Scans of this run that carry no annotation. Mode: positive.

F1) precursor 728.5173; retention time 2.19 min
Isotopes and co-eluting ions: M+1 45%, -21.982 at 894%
146.982:27.7 184.072:41.6 339.270:41.6 339.291:41.6 390.263:27.7 545.459:27.7 669.412:55.1 669.470:73.6 706.525:100.0 706.551:69.3

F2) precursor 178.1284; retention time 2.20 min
58.070:33.3 60.040:33.3 70.067:33.3 88.071:33.3 91.052:66.7 100.022:33.3 100.075:33.3 105.043:33.3 136.115:100.0 178.129:66.7

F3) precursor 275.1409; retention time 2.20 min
69.070:50.0 88.078:50.0 122.064:50.0 172.117:100.0 212.226:50.0 213.233:100.0 213.245:100.0 234.184:50.0 257.258:50.0

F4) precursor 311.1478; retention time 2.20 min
122.072:50.0 123.078:100.0 172.040:50.0

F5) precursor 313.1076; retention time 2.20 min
55.055:50.0 69.069:50.0 83.085:50.0 97.101:50.0 136.064:100.0 157.077:50.0 254.132:50.0 267.103:50.0 269.098:50.0 295.322:50.0

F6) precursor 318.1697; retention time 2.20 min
57.073:50.0 67.053:50.0 71.087:50.0 88.075:50.0 91.055:50.0 132.096:50.0 132.107:50.0 163.114:50.0 212.222:50.0 314.359:100.0

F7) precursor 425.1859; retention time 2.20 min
59.059:100.0 59.065:33.3 322.248:33.3 335.100:33.3

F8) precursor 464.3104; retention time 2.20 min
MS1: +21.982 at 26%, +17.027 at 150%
223.068:100.0 310.296:100.0

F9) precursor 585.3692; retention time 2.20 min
102.084:25.0 177.114:25.0 312.319:25.0 585.365:100.0

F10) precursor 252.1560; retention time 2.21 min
43.020:25.0 88.045:25.0 101.056:25.0 104.998:25.0 136.061:50.0 148.110:100.0 210.953:25.0

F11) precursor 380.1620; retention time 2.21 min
46.062:100.0 89.057:100.0 160.033:100.0 176.068:100.0 195.127:100.0 320.213:100.0

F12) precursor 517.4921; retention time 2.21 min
224.227:50.0 272.260:100.0 272.274:100.0 464.292:50.0

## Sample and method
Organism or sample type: Homo sapiens
MS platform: ABI Sciex 6600 TripleTOF
Genotype: wild type
Strain: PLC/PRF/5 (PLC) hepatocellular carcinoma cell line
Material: Cultured cells
Run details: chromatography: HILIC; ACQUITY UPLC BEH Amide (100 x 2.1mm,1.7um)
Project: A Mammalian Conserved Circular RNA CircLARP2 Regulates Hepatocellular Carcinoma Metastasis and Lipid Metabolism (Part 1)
